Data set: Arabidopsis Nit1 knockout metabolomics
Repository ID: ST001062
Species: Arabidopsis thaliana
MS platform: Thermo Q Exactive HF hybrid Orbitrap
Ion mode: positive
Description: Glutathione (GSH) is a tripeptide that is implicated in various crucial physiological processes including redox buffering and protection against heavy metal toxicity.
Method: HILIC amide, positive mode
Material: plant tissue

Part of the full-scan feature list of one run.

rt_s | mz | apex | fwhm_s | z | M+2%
535 | 106.0500 | 2.0e6 | 11 | - | -
535 | 233.1611 | 1.5e6 | 4 | - | -
535 | 204.1477 | 8.8e5 | 3 | - | -
535 | 172.0717 | 8.9e5 | 3 | - | -
536 | 161.1398 | 4.4e6 | 3 | 1 | -
536 | 277.1872 | 9.1e5 | 5 | - | -
536 | 120.0656 | 7.9e5 | 12 | - | -
536 | 244.2023 | 7.6e5 | 3 | - | -
536 | 170.0926 | 6.2e6 | 8 | 1 | -
536 | 337.1244 | 4.6e6 | 3 | 1 | -
536 | 289.1509 | 2.0e6 | 4 | 1 | -
537 | 258.1104 | 3.8e6 | 10 | - | -
537 | 615.1756 | 2.1e6 | 3 | 1 | -
537 | 141.0005 | 2.0e6 | 34 | - | -
537 | 252.1079 | 1.4e6 | 4 | 1 | -
537 | 77.0210 | 1.2e6 | 3 | - | -
537 | 214.1020 | 7.9e5 | 6 | - | -
537 | 286.1133 | 1.4e6 | 3 | - | -
537 | 346.0475 | 9.7e5 | 4 | - | -
538 | 282.1186 | 1.2e6 | 6 | - | -
538 | 218.1137 | 9.7e5 | 3 | - | -
538 | 130.0501 | 6.2e6 | 4 | 1 | -
538 | 174.1603 | 5.1e6 | 3 | 1 | -
538 | 330.0733 | 2.7e6 | 4 | 1 | -
538 | 133.0608 | 2.5e6 | 3 | - | -
538 | 176.1032 | 1.0e6 | 7 | - | -
538 | 189.1732 | 8.1e5 | 4 | - | -
538 | 168.9897 | 8.1e5 | 4 | - | -
539 | 219.1705 | 5.3e6 | 4 | 1 | -
539 | 251.0699 | 3.3e6 | 3 | 1 | -
539 | 353.1558 | 1.8e6 | 6 | 1 | -
539 | 288.2285 | 9.5e5 | 3 | 1 | -
539 | 231.0979 | 4.6e6 | 3 | 1 | -
539 | 325.0435 | 1.7e6 | 3 | - | -
539 | 205.0822 | 5.4e6 | 6 | - | -
539 | 84.0446 | 1.7e6 | 3 | - | -
539 | 287.1828 | 9.4e5 | 4 | - | -
540 | 118.0652 | 1.9e6 | 19 | - | -
540 | 746.2355 | 8.0e5 | 3 | 1 | -
541 | 199.1317 | 2.1e6 | 3 | 2 | -
541 | 256.1295 | 1.4e6 | 8 | - | -
541 | 282.0489 | 9.9e5 | 3 | - | -
541 | 309.1462 | 9.1e5 | 6 | - | -
541 | 487.1789 | 7.8e5 | 3 | 1 | -
541 | 61.0229 | 7.6e5 | 3 | - | -
541 | 206.1522 | 4.6e6 | 4 | 2 | -
541 | 88.0758 | 3.8e6 | 15 | 1 | -
541 | 258.1452 | 3.1e6 | 4 | 1 | -
541 | 266.0750 | 2.6e6 | 4 | 1 | -
541 | 61.0219 | 1.3e6 | 3 | - | -
541 | 245.0902 | 1.1e6 | 3 | - | -
541 | 156.0421 | 8.2e5 | 7 | - | -
542 | 188.1509 | 6.5e6 | 3 | 1 | -
542 | 187.0715 | 6.3e6 | 2 | 1 | -
542 | 170.0578 | 2.8e6 | 7 | - | -
542 | 360.1504 | 2.1e6 | 4 | 1 | -
542 | 309.1084 | 1.1e6 | 6 | - | -
542 | 309.1127 | 9.7e5 | 6 | - | -
542 | 247.1768 | 8.9e5 | 3 | - | -
543 | 100.0758 | 6.8e6 | 2 | - | -
544 | 116.0343 | 5.8e6 | 1 | 1 | -
544 | 304.1507 | 3.0e6 | 3 | - | -
544 | 353.1241 | 2.1e6 | 3 | - | -
544 | 492.1954 | 1.6e6 | 3 | 1 | -
544 | 339.1085 | 1.4e6 | 3 | - | -
544 | 242.0774 | 1.2e6 | 3 | - | -
544 | 222.0292 | 8.5e5 | 3 | - | -
544 | 321.1295 | 4.7e6 | 2 | 1 | -
544 | 91.0582 | 3.2e6 | 3 | - | -
544 | 184.0572 | 1.4e6 | 4 | - | -
544 | 97.0762 | 8.4e5 | 3 | - | -
544 | 244.2022 | 8.1e5 | 2 | - | -
544 | 262.0508 | 7.7e5 | 2 | - | -
545 | 119.0532 | 1.9e6 | 3 | - | -
545 | 136.0575 | 1.9e6 | 3 | - | -
545 | 184.7618 | 1.4e6 | 3 | - | -
545 | 183.3879 | 1.4e6 | 3 | - | -
545 | 289.2237 | 1.3e6 | 2 | - | -
545 | 135.0419 | 8.4e5 | 2 | - | -
545 | 233.6551 | 8.3e5 | 3 | - | -
545 | 131.5424 | 8.2e5 | 2 | - | -
545 | 244.1407 | 7.6e5 | 9 | - | -
545 | 72.0809 | 6.3e6 | 2 | - | -
545 | 74.0237 | 6.2e6 | 3 | - | -
545 | 60.0559 | 1.7e6 | 2 | - | -
545 | 296.1610 | 1.6e6 | 2 | - | -
545 | 206.0553 | 1.4e6 | 4 | - | -
545 | 130.7181 | 1.0e6 | 2 | - | -
545 | 132.9823 | 9.9e5 | 2 | - | -
545 | 104.1072 | 9.5e5 | 3 | - | -
545 | 78.5471 | 8.0e5 | 2 | - | -
546 | 66.0684 | 1.3e6 | 2 | - | -
546 | 181.0612 | 1.2e6 | 5 | - | -
546 | 187.1613 | 1.1e6 | 5 | - | -
546 | 130.7165 | 9.7e5 | 3 | - | -
546 | 305.1459 | 9.1e5 | 3 | - | -
546 | 131.5441 | 8.4e5 | 2 | - | -
546 | 70.0289 | 7.9e5 | 3 | - | -
546 | 185.1285 | 7.0e6 | 3 | 2 | -
546 | 369.2499 | 5.2e6 | 3 | 1 | -
